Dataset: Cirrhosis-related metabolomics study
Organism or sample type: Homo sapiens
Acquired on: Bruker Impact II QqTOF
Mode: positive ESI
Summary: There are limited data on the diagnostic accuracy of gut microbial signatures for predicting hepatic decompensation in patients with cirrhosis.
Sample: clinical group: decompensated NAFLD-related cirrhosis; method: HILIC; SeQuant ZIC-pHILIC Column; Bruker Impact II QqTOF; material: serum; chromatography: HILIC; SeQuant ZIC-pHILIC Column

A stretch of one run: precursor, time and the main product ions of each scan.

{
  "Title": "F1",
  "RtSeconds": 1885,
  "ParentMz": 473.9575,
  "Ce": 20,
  "peak_list": [[473.959, 100], [464.956, 82]]
}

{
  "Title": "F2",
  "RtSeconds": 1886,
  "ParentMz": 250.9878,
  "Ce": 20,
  "peak_list": [[223.977, 100], [241.988, 86], [196.967, 58], [250.986, 53]]
}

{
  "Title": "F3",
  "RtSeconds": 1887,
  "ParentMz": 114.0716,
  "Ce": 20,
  "peak_list": [[70.065, 100]]
}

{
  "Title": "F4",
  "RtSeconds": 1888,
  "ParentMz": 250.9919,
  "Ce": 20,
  "peak_list": [[223.976, 100], [241.987, 80], [196.966, 61]]
}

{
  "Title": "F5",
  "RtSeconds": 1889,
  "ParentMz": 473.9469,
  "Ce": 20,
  "peak_list": [[464.956, 100]]
}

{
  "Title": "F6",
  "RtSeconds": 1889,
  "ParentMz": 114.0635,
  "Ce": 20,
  "peak_list": [[70.065, 100], [114.067, 69]]
}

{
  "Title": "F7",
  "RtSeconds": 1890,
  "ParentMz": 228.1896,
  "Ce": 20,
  "peak_list": [[95.085, 100], [67.054, 41], [109.101, 32]]
}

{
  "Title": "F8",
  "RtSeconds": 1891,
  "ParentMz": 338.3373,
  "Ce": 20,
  "peak_list": [[90.055, 100], [338.341, 71]]
}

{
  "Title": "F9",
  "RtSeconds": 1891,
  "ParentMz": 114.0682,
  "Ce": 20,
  "peak_list": [[114.067, 100], [70.065, 82]]
}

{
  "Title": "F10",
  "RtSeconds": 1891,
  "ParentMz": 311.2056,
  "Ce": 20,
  "peak_list": [[91.054, 100], [149.024, 58]]
}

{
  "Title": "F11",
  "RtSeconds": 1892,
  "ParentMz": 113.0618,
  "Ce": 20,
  "peak_list": [[70.065, 100]]
}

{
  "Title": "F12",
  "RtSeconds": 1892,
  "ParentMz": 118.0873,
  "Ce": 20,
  "peak_list": [[72.081, 100]]
}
